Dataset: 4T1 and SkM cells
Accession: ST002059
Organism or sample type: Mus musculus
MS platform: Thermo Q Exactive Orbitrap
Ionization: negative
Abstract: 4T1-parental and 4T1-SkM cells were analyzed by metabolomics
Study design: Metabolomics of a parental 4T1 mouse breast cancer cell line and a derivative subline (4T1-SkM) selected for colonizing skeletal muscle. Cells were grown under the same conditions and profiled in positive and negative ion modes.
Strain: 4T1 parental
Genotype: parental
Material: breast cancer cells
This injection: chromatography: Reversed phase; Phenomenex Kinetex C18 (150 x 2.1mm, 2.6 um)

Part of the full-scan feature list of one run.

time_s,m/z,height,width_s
229,142.978,4.5e4,6
229,242.903,4.0e4,3
229,284.915,3.8e4,3
229,146.024,3.7e4,19
229,237.915,3.6e4,4
229,301.907,3.5e4,4
229,319.918,3.5e4,4
229,224.947,3.5e4,5
229,317.922,2.9e4,4
229,162.019,2.8e4,12
229,202.945,2.8e4,9
229,374.859,2.7e4,5
229,298.879,2.5e4,3
229,104.034,2.4e4,8
229,74.960,2.2e4,8
229,221.066,2.1e4,14
229,346.056,1.9e4,8
229,370.877,1.7e4,3
229,382.843,1.7e4,3
229,303.903,1.6e4,4
229,260.976,1.6e4,3
229,295.895,1.5e4,2
229,352.866,1.4e4,2
229,282.919,1.4e4,4
229,120.895,9.9e3,6
229,147.019,9.7e3,10
229,440.814,9.6e3,3
229,112.003,8.4e3,6
229,316.889,8.3e4,3
229,260.914,5.9e4,3
229,376.856,5.0e4,3
229,256.922,4.1e4,4
229,99.970,4.0e4,5
229,298.933,3.6e4,3
229,181.939,3.4e4,4
229,177.948,3.2e4,5
229,182.937,2.1e4,4
229,259.918,1.6e4,3
229,314.894,1.6e4,4
229,325.184,1.5e4,4
229,222.951,1.5e4,5
229,271.228,1.4e4,3
229,346.918,1.4e4,5
229,225.947,1.2e4,2
229,482.961,1.2e4,8
229,269.212,1.1e4,8
229,138.909,1.1e4,6
229,516.794,1.1e4,2
229,220.956,9.8e3,8
229,243.069,8.9e3,6
230,216.928,8.0e4,8
230,179.944,6.8e4,4
230,150.888,4.8e4,5
230,264.952,4.0e4,15
230,118.898,3.1e4,6
230,156.004,2.1e4,23
230,344.922,1.9e4,5
230,394.821,1.9e4,5
230,100.967,1.8e4,4
230,152.886,1.4e4,6
230,158.924,1.4e4,10
230,138.979,1.3e4,9
230,393.824,9.1e3,3
230,116.982,8.4e3,12
230,133.013,7.1e4,11
230,185.154,2.6e4,6
230,202.938,2.1e4,5
230,372.862,2.1e4,8
230,235.100,9.0e3,12
230,118.950,2.4e4,8
230,200.949,1.7e4,11
230,175.946,1.6e4,13
230,450.840,1.4e4,6
230,280.910,1.1e4,10
230,237.098,1.0e4,21
230,108.995,5.4e3,3
231,227.201,3.4e4,16
231,314.905,1.8e4,6
231,129.018,1.3e4,9
231,144.044,9.9e3,14
231,320.837,9.8e3,8
231,364.271,9.3e3,3
231,153.021,8.4e3,18
231,100.984,8.9e4,10
231,352.857,8.1e4,7
231,199.170,6.9e4,3
231,184.985,5.8e4,17
231,158.081,5.3e4,15
231,138.889,4.4e4,14
231,299.045,2.9e4,9
231,392.825,2.8e4,6
231,241.217,2.4e4,15
231,93.000,2.1e4,18
231,252.924,2.0e4,7
231,254.900,2.0e4,16
231,219.175,1.6e4,18
231,432.829,1.4e4,5
231,430.833,1.4e4,4
231,452.836,1.1e4,8
231,278.921,1.1e4,12
231,316.854,1.1e4,7
231,234.913,1.0e4,5
231,277.051,9.0e3,8
231,157.068,8.8e3,12
231,114.979,8.5e3,8
231,180.951,7.8e3,7
231,239.860,7.4e3,3
231,214.144,5.5e3,8
232,222.120,2.4e4,18
232,182.988,7.9e3,4
232,314.880,7.3e3,4
232,373.862,6.8e3,4
232,232.902,6.7e3,4
232,340.884,6.5e3,9
232,197.894,3.6e4,14
232,275.879,2.3e4,13
232,166.983,8.4e3,12
232,199.946,8.0e3,3
233,254.913,3.8e4,7
233,350.861,1.4e4,6
233,198.954,1.2e4,13
233,240.859,8.7e3,4
233,162.099,7.2e3,9
233,240.076,3.7e4,12
233,300.099,1.9e4,9
233,177.040,1.4e4,23
233,225.186,1.3e4,4
233,116.958,1.2e4,7
233,208.934,1.2e4,7
233,167.019,1.1e4,12
233,339.003,9.8e3,10
233,166.022,7.1e3,4
233,358.887,6.6e3,3
233,155.082,6.1e3,13
233,274.872,6.5e4,11
233,253.217,2.2e4,38
233,319.044,1.7e4,10
233,266.900,1.5e4,12
233,120.037,1.2e4,10
233,310.855,9.1e3,11
233,284.911,8.0e3,13
233,223.125,8.0e3,11
233,309.856,7.3e3,17
233,236.861,5.4e3,4
234,158.892,7.7e4,8
234,213.186,2.0e4,8
234,111.007,1.9e4,28
234,227.041,1.4e4,19
234,192.022,1.3e4,16
234,275.872,1.3e4,6
234,312.856,1.0e4,16
234,338.888,7.8e3,6
234,112.003,7.1e3,10
234,94.924,7.0e3,4
234,306.857,6.9e3,6
234,269.249,6.1e3,3
234,200.910,5.5e3,5
235,169.833,2.7e4,6
235,171.831,1.1e4,6
235,132.867,9.2e3,6
235,286.083,9.2e3,14
235,176.071,5.0e3,13
235,185.092,4.9e3,4
235,273.883,2.2e4,17
235,167.836,2.2e4,6
235,137.939,1.0e4,12
235,270.889,7.6e3,13
236,199.108,3.9e3,7
237,153.029,3.8e3,5
237,136.942,1.5e4,7
237,123.008,5.6e3,35
238,234.820,3.0e4,8
238,99.924,2.8e4,3
238,161.913,1.3e4,24
238,143.914,1.1e4,9
238,236.817,1.1e4,8
238,287.080,9.3e3,12
238,235.820,7.3e3,10
238,100.968,8.3e3,5
238,116.042,5.9e3,41
238,139.039,5.2e3,21
238,177.902,8.5e3,23
238,208.104,7.5e3,26
238,213.025,5.8e3,17
239,121.030,1.1e4,7
239,112.954,8.3e3,24
239,300.101,7.6e3,5
239,82.953,2.0e4,21
239,84.950,7.1e3,17
239,297.134,5.5e3,4
239,343.140,5.5e3,17
240,208.109,1.3e4,30
240,373.808,7.7e3,12
240,521.983,5.7e3,7
240,192.911,8.5e4,25
240,216.013,8.4e3,15
240,190.014,7.4e3,11
240,374.806,5.7e3,10
240,315.894,5.4e3,15
240,374.797,5.4e3,8
